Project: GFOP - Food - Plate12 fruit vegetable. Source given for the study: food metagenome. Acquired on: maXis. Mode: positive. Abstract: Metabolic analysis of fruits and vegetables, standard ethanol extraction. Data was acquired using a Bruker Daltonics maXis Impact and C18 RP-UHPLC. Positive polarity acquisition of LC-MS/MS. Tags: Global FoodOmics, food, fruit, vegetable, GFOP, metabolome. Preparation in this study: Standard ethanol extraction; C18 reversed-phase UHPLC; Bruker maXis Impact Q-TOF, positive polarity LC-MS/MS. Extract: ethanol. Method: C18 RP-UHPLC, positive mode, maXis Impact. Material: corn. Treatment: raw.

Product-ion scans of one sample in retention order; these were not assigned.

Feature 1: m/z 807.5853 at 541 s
LARGE, >25%: 807.583. SMALL, <5%: 146.979, 184.072, 365.109, 575.513, 576.504.

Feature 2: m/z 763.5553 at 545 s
LARGE, >25%: 763.556. MEDIUM, 5-25%: 184.074, 760.491, 761.491. SMALL, <5%: 504.251, 575.497.

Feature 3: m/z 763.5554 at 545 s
LARGE, >25%: 760.490, 763.556. MEDIUM, 5-25%: 184.073, 365.108, 575.505, 761.489.

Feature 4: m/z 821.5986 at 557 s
LARGE, >25%: 821.598. SMALL, <5%: 184.075, 575.505.

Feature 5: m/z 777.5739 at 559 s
LARGE, >25%: 184.074. MEDIUM, 5-25%: 777.573.

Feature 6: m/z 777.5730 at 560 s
LARGE, >25%: 184.074. MEDIUM, 5-25%: 777.572.

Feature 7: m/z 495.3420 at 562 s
LARGE, >25%: 495.340. MEDIUM, 5-25%: 184.073, 270.321.

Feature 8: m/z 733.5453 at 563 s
LARGE, >25%: 733.547. SMALL, <5%: 95.085, 164.007, 184.072, 263.234, 575.506, 597.483, 603.541, 604.468, 604.541, 605.536, 730.584, 731.509.

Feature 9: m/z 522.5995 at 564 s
LARGE, >25%: 522.600. MEDIUM, 5-25%: 184.074, 520.588. SMALL, <5%: 270.316, 381.336.

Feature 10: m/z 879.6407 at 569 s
LARGE, >25%: 879.640. SMALL, <5%: 268.012, 283.999, 502.330, 575.505, 577.526, 579.523, 599.510.

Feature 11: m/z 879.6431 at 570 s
LARGE, >25%: 879.640. MEDIUM, 5-25%: 283.020, 577.521. SMALL, <5%: 184.078, 502.330, 575.498, 578.538, 599.506.

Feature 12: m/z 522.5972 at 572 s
LARGE, >25%: 522.598. MEDIUM, 5-25%: 184.073, 270.319. SMALL, <5%: 104.107, 282.286, 300.292, 381.323, 502.330, 520.588.

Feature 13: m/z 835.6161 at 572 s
LARGE, >25%: 835.614. SMALL, <5%: 184.077, 490.150, 573.492, 574.496, 575.505, 576.507.

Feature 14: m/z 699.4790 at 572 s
LARGE, >25%: 699.478. MEDIUM, 5-25%: 148.999, 575.504, 599.500. SMALL, <5%: 161.134, 175.133, 186.126, 573.484, 577.533, 600.509, 601.506, 603.533.

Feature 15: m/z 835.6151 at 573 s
LARGE, >25%: 835.615. SMALL, <5%: 184.075, 229.927, 516.162, 573.489, 574.501, 575.506, 576.502, 802.410, 820.442, 821.433, 833.611.

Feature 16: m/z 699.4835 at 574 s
LARGE, >25%: 699.481. MEDIUM, 5-25%: 384.328, 385.328, 401.350, 402.356, 575.504, 576.510, 577.523, 599.513, 600.504, 603.535, 665.600. SMALL, <5%: 155.009, 264.234, 573.488, 601.524.

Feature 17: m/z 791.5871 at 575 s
LARGE, >25%: 791.588. MEDIUM, 5-25%: 184.073. SMALL, <5%: 185.077, 195.004, 384.326, 603.534, 604.540, 745.477.

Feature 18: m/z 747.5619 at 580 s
LARGE, >25%: 747.562. MEDIUM, 5-25%: 184.073, 603.533. SMALL, <5%: 109.100, 148.997, 185.078, 195.004, 265.251, 601.521, 602.530, 604.542, 605.532, 625.515, 709.391, 744.557, 745.171, 745.554.

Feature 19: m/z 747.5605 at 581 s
LARGE, >25%: 747.561. MEDIUM, 5-25%: 184.073, 603.531. SMALL, <5%: 148.996, 185.079, 575.503, 604.542, 625.530, 709.385, 744.551.

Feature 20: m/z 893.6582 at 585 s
LARGE, >25%: 893.656. SMALL, <5%: 890.657, 891.645.

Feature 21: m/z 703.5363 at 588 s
LARGE, >25%: 703.535. MEDIUM, 5-25%: 563.505, 575.502. SMALL, <5%: 99.080, 135.117, 155.011, 183.043, 265.250, 268.261, 306.279, 365.111, 366.110, 384.330, 401.343, 564.509, 576.508, 577.520, 578.523, 602.513, 603.535, 604.539, 700.989.

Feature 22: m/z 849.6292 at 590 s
LARGE, >25%: 849.628. SMALL, <5%: 283.016, 365.107, 573.491, 603.542, 847.605.

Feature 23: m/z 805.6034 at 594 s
LARGE, >25%: 805.603. SMALL, <5%: 146.982, 184.072, 365.100, 575.513, 599.509, 621.487, 622.496, 745.479, 746.487, 747.503.

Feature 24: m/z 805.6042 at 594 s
LARGE, >25%: 805.604. SMALL, <5%: 146.981, 184.073, 306.276, 365.103, 599.500, 600.518, 621.484, 622.500, 745.482, 746.477.

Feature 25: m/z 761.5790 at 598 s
LARGE, >25%: 761.576. MEDIUM, 5-25%: 184.075, 457.235, 758.021, 758.521. SMALL, <5%: 120.967, 306.278, 337.275, 365.103, 426.242, 439.226, 458.236, 459.235, 575.509, 576.514, 577.517, 600.507, 757.519, 759.026, 759.518, 760.039.

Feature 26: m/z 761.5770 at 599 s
LARGE, >25%: 761.578. MEDIUM, 5-25%: 184.073, 457.234, 758.018, 758.525. SMALL, <5%: 120.966, 164.008, 308.296, 337.274, 365.103, 426.238, 455.224, 458.233, 459.249, 575.510, 576.514, 600.510, 757.520, 759.023, 759.531.

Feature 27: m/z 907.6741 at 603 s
LARGE, >25%: 907.671. MEDIUM, 5-25%: 305.983, 904.473, 905.487. SMALL, <5%: 306.980, 365.107, 603.537, 738.523, 741.437, 905.654.

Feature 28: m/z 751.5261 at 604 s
LARGE, >25%: 148.999, 184.073, 603.534, 625.518, 709.382, 710.385, 711.384, 751.526. MEDIUM, 5-25%: 167.010, 263.240, 337.102, 467.253, 473.167, 577.517, 578.532, 604.539, 605.544, 615.543, 626.523, 712.383, 748.497, 749.516.

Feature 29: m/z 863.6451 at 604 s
LARGE, >25%: 863.645. MEDIUM, 5-25%: 600.508. SMALL, <5%: 263.237, 365.108, 599.504, 601.508, 604.544, 861.659.

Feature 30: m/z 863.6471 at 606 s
LARGE, >25%: 863.645. MEDIUM, 5-25%: 600.509. SMALL, <5%: 109.101, 263.240, 365.109, 599.505, 601.514, 602.518, 603.540, 604.537, 861.662.

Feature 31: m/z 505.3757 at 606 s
LARGE, >25%: 268.306, 365.107, 503.281.

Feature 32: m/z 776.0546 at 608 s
LARGE, >25%: 184.074. MEDIUM, 5-25%: 117.092, 157.104, 175.132, 185.077, 331.210, 389.255, 447.290, 448.292, 505.338, 506.334, 563.373, 564.380, 621.415, 631.565, 632.573, 679.461, 680.474, 737.502, 772.585, 773.511, 774.513.

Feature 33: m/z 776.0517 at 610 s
LARGE, >25%: 117.092, 184.074, 447.293, 563.378. MEDIUM, 5-25%: 157.103, 175.137, 185.076, 186.076, 233.173, 331.207, 365.105, 389.253, 445.276, 503.309, 505.338, 621.415, 631.570, 679.470, 737.499, 772.573, 773.512, 774.507.

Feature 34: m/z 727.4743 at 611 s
LARGE, >25%: 589.520, 590.525, 603.537, 604.539, 727.473. MEDIUM, 5-25%: 183.043, 263.238, 337.274, 341.303, 419.214, 599.512, 605.542. SMALL, <5%: 109.102, 306.282.

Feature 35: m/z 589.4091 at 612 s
LARGE, >25%: 589.412. MEDIUM, 5-25%: 558.015. SMALL, <5%: 365.115, 587.444.

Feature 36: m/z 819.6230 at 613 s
LARGE, >25%: 819.619. MEDIUM, 5-25%: 561.491. SMALL, <5%: 365.109, 366.111, 503.127, 562.489, 575.508, 576.508, 631.570, 632.577, 783.367, 816.059, 816.553, 817.372.

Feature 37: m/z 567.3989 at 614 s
LARGE, >25%: 567.399. MEDIUM, 5-25%: 282.279, 310.312, 324.292. SMALL, <5%: 281.295, 306.277, 309.326, 311.313, 564.533.

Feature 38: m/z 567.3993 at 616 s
LARGE, >25%: 567.398. MEDIUM, 5-25%: 282.281, 306.279, 310.310, 324.295, 325.292. SMALL, <5%: 281.295, 283.279, 299.305, 309.320, 311.319, 565.547.

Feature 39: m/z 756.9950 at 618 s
LARGE, >25%: 184.073, 756.997. MEDIUM, 5-25%: 263.234, 575.504, 576.506, 599.507, 733.491, 755.455. SMALL, <5%: 149.001, 200.120, 337.276, 350.267, 365.102, 473.160, 600.510, 601.507, 615.516, 733.994, 753.527.

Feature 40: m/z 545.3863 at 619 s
LARGE, >25%: 545.384. MEDIUM, 5-25%: 139.043, 494.006.

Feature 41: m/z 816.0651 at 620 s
LARGE, >25%: 184.073, 816.063. MEDIUM, 5-25%: 337.103, 813.620, 814.554. SMALL, <5%: 175.131, 185.077, 186.124, 365.104, 389.255, 447.294, 505.335, 561.482, 603.541, 621.418, 629.554, 630.556, 631.569, 632.576, 686.614, 812.618.

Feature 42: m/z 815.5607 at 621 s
LARGE, >25%: 184.074, 815.562. SMALL, <5%: 117.092, 157.103, 185.076, 365.112, 389.251, 447.302, 505.339, 561.487, 563.380, 603.547, 621.425, 629.548, 631.565, 679.469, 686.612, 687.627, 737.501, 795.546, 812.623, 813.626.

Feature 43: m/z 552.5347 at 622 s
LARGE, >25%: 550.627. MEDIUM, 5-25%: 280.262, 282.285, 284.296, 294.279, 295.280, 296.259, 298.275, 308.292, 312.289, 313.284, 326.306.

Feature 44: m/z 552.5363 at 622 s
LARGE, >25%: 550.629. MEDIUM, 5-25%: 109.104, 280.265, 283.285, 284.290, 294.279, 298.276, 308.298, 312.293, 326.304, 549.482, 552.532. SMALL, <5%: 365.108.

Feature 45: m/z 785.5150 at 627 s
LARGE, >25%: 184.073, 785.513. MEDIUM, 5-25%: 185.074, 782.579. SMALL, <5%: 603.531, 783.572.

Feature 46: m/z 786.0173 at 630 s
LARGE, >25%: 184.073, 786.018. MEDIUM, 5-25%: 185.078, 603.540. SMALL, <5%: 782.574, 783.571.

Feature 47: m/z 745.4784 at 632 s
LARGE, >25%: 148.998, 184.074, 597.487, 603.538, 619.472, 620.476, 745.479. MEDIUM, 5-25%: 133.098, 167.007, 467.254, 468.257, 577.522, 598.491, 599.504, 601.516, 602.530, 604.534, 621.476, 742.469, 742.519, 743.018, 743.450.

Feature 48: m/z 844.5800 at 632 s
LARGE, >25%: 844.581. SMALL, <5%: 99.082, 124.090, 157.103, 175.134, 184.073, 186.124, 233.175, 283.022, 365.107, 447.292, 448.301, 505.324, 563.385, 597.490, 615.490, 621.421, 681.469, 737.514.

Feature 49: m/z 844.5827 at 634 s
LARGE, >25%: 844.583. MEDIUM, 5-25%: 597.487. SMALL, <5%: 124.088, 175.132, 389.256, 447.292, 465.256, 505.338, 563.370, 587.496, 598.490, 599.509, 621.424, 659.600, 679.462, 681.458, 737.508, 795.545.

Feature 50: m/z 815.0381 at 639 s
LARGE, >25%: 815.040. MEDIUM, 5-25%: 184.073. SMALL, <5%: 87.047, 157.124, 161.134, 229.144, 341.193, 365.114, 417.242, 475.292, 591.369, 597.492, 598.495, 603.538, 649.410, 650.421, 685.617, 686.629, 687.650, 791.534, 792.035, 812.051.

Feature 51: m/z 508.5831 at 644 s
LARGE, >25%: 508.584. MEDIUM, 5-25%: 506.531.

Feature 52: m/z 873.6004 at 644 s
LARGE, >25%: 873.602. SMALL, <5%: 215.150, 233.175, 244.163, 365.108, 389.258, 447.298, 505.340, 563.373, 597.494, 679.452, 737.503, 793.541.

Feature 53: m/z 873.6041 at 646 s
LARGE, >25%: 873.604. SMALL, <5%: 117.091, 157.103, 186.124, 206.136, 233.174, 291.220, 337.163, 365.109, 389.268, 447.295, 505.326, 563.363, 621.415, 679.457, 680.469, 737.506, 793.542, 795.549, 854.604.

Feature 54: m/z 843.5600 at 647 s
LARGE, >25%: 843.555. MEDIUM, 5-25%: 87.045. SMALL, <5%: 124.087, 157.119, 200.122, 316.203, 359.209, 417.240, 467.256, 475.292, 533.339, 591.368, 597.491, 649.408, 650.422, 707.464, 765.506, 820.552, 821.057, 821.538, 841.070, 841.584.

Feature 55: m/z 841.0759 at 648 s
LARGE, >25%: 87.045, 258.168, 337.268, 417.250, 475.291, 476.296, 533.329, 591.373, 597.485, 598.485, 603.540, 649.412, 707.459, 721.483, 765.486, 780.548, 820.554, 823.544, 838.078.

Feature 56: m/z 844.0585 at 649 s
LARGE, >25%: 844.059. MEDIUM, 5-25%: 597.487. SMALL, <5%: 124.089, 157.123, 203.130, 338.280, 417.243, 475.282, 502.326, 533.329, 534.325, 591.371, 592.378, 598.501, 649.420, 650.413, 707.460, 765.500, 820.543, 823.547, 841.593.

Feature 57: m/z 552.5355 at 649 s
LARGE, >25%: 550.632. MEDIUM, 5-25%: 109.101, 266.248, 280.266, 284.297, 294.282, 295.282, 298.273, 312.291, 552.534. SMALL, <5%: 263.235, 282.274, 313.295.

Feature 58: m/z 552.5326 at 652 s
LARGE, >25%: 312.290, 550.628. MEDIUM, 5-25%: 280.264, 284.259, 284.296, 294.280, 298.272, 298.318, 534.529, 552.534. SMALL, <5%: 282.278, 365.105.

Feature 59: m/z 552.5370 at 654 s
LARGE, >25%: 550.627. MEDIUM, 5-25%: 280.260, 284.257, 284.293, 294.276, 298.275, 312.289, 313.292, 365.108, 552.535. SMALL, <5%: 295.276.

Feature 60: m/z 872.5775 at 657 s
LARGE, >25%: 872.579. SMALL, <5%: 87.045, 175.138, 200.121, 319.219, 359.202, 417.249, 475.288, 533.332, 591.384, 597.486, 649.417, 707.466, 765.510, 766.502, 823.553, 824.555, 849.609, 850.069, 870.094.
